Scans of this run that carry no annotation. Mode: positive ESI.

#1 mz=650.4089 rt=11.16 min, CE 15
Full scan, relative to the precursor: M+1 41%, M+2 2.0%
                mz relative abundance
          182.0731                345
          263.7543                395
          290.9814                244
          311.7834                359
          364.1878                302
          398.0725                251
          545.4827                417
          603.8770                237
          646.0546                237
          650.4130                999

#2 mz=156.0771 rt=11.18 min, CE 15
                mz relative abundance
          107.0155                638
          111.0205                404
          114.8842                999
          115.0550                468
          141.0540                298

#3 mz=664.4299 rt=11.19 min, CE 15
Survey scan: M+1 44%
                mz relative abundance
          158.9633                549
          274.0358                400
          315.2837                400
          334.7642                524
          402.3614                749
          429.2258                999
          574.5943                375
          621.2722                524
          645.1005                674

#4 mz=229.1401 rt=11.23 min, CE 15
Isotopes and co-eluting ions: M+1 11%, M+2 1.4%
                mz relative abundance
          148.0868                150
          151.1003                197
          170.1810                177
          173.1054                136
          182.1226                163
          201.0104                150
          212.9545                150
          214.1339                292
          223.0734                143
          229.1411                999

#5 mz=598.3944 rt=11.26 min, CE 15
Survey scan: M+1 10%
                mz relative abundance
          258.8191                333
          258.9611                404
          288.1585                333
          339.0338                380
          435.6525                975
          438.7042                785
          459.8506                856
          504.0251                333
          598.3953                999

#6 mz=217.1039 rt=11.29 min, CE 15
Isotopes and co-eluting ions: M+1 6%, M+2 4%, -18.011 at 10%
                mz relative abundance
          103.8959                412
          104.1121                476
          107.9195                476
          117.0796                745
          132.8588                520
          155.0697                999
          174.0293                967
          180.1135                523
          194.0626                428
          217.1046                539

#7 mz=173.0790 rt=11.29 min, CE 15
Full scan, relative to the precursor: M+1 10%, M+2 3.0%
                mz relative abundance
          102.0420                568
          127.0540                381
          132.0549                999
          137.0914                568
          141.0692                386
          142.0742                340
          158.0984                818
          161.0763                340

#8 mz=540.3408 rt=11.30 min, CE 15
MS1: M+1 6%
                mz relative abundance
          255.2300                183
          296.7885                195
          297.9597                378
          339.2812                231
          358.8463                317
          370.1390                999
          382.9311                585
          396.0255                451
          421.1549                317
          533.8923                195

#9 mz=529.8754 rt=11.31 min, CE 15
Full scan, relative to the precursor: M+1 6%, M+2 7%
                mz relative abundance
          112.8945                441
          158.9632                426
          196.0220                367
          243.1852                779
          312.1965                382
          409.1630                588
          441.6741                617
          473.4377                397
          481.0269                999
          493.7739                426

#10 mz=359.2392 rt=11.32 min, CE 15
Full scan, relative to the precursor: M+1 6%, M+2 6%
                mz relative abundance
          154.9275                999
          207.0327                908
          270.0894                999
          289.1165                636

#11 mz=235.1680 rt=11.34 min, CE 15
                mz relative abundance
          120.9399                745
          121.8757                963
          124.9593                618
          140.0318                618
          163.1434                654
          188.8010                563
          193.1502                508
          219.0906                690
          222.1312                563
          227.9110                999

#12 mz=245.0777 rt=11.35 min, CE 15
                mz relative abundance
          115.0542                513
          120.9676                529
          124.0859                594
          132.0674                513
          139.1126                754
          160.0396                702
          173.0595                535
          175.0311                999
          201.1360                810
          225.2840                702

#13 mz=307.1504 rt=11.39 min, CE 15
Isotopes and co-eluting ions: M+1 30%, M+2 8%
                mz relative abundance
          108.0454                654
          141.0539                185
          154.0598                229
          156.0121                161
          156.0728                470
          156.0774                999
          173.0543                210
          201.0825                326
          230.0815                188
          245.1007                260

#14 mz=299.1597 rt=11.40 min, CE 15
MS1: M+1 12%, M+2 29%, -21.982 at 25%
                mz relative abundance
          175.0042                559
          186.1288                879
          252.0612                799
          263.8787                999

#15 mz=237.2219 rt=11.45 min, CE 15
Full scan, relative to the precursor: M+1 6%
                mz relative abundance
          107.0864                500
          137.0572                633
          138.0630                500
          155.0385                999
          180.0333                500
          192.0096                799
          200.0578                500
          232.8639                733

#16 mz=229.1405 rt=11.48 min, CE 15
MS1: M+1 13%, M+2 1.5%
                mz relative abundance
          109.8484                231
          111.1342                216
          155.0851                268
          179.9682                320
          186.0783                231
          200.7839                216
          211.1167                224
          214.1829                209
          227.1924                209
          229.1401                999

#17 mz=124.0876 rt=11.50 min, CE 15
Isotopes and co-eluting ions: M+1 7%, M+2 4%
                mz relative abundance
          124.0858                999
          124.0907                462

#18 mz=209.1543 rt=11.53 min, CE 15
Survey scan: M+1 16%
                mz relative abundance
          108.0899                564
          121.0608                739
          121.0999                500
          130.0171                586
          180.0848                586
          180.9623                369
          193.1203                999
          209.1559                760

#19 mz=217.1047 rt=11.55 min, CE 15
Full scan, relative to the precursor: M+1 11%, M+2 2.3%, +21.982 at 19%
                mz relative abundance
          121.0649                529
          130.0435                627
          137.0946                823
          147.0802                450
          179.8908                528
          181.1211                646
          183.1784                529
          192.9955                999
          199.1581                490
          205.1221                588

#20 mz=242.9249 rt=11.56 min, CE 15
                mz relative abundance
          134.0480                387
          145.0625                449
          147.0515                754
          160.9887                387
          163.0878                999
          174.0659                999
          174.8611                469
          184.1188                775
          227.1183                408
          230.0707                591

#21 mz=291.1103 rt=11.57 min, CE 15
                mz relative abundance
          112.9877                454
          113.9865                309
          123.0484                490
          137.0602                763
          205.0715                999
          220.1022                636
          241.9515                454
          244.9393                327
          272.1509                363
          273.2290                436

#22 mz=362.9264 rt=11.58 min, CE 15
                mz relative abundance
          107.9661                500
          151.0065                999
          162.1033                943
          177.0266                553
          189.0220                444
          221.7894                555
          238.9968                444
          243.0833                721
          266.7338                583
          330.7491                888

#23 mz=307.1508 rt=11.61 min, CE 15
                mz relative abundance
          108.0439                490
          144.9284                162
          145.0639                 93
          154.0618                310
          156.0104                172
          156.0776                999
          167.1181                116
          245.1003                143
          295.1134                 93
          296.7153                 93

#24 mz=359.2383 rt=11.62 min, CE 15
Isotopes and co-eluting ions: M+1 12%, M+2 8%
                mz relative abundance
          257.7410                212
          263.1799                197
          270.1068                204
          276.2045                386
          282.0495                227
          293.7520                212
          301.3221                287
          311.8565                212
          359.2358                999
          359.2437                219

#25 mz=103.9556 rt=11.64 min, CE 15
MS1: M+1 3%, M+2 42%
                mz relative abundance
          104.3796                999

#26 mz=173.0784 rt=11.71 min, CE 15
                mz relative abundance
          117.0580                999
          131.0738                553
          133.1052                893
          141.0917                680

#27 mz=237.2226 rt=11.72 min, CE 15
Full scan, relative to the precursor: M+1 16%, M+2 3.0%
                mz relative abundance
          125.0632                783
          127.8559                405
          170.0258                730
          185.9424                405
          187.0216                405
          190.8669                676
          192.8828                757
          196.0060                513
          212.0369                999
          229.8040                432

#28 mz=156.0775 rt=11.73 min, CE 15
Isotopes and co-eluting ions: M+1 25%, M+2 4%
                mz relative abundance
          111.0193                710
          116.0618                999
          141.0567                368

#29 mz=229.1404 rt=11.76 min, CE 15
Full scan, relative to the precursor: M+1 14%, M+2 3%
                mz relative abundance
          100.9872                476
          125.0343                557
          151.0392                903
          172.0519                768
          177.0454                500
          181.8424                519
          197.9270                768
          217.1106                480
          220.9238                500
          229.1405                999

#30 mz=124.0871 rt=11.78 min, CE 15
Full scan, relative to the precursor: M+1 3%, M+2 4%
                mz relative abundance
          124.0859                999

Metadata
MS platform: Waters SYNAPT G2-S
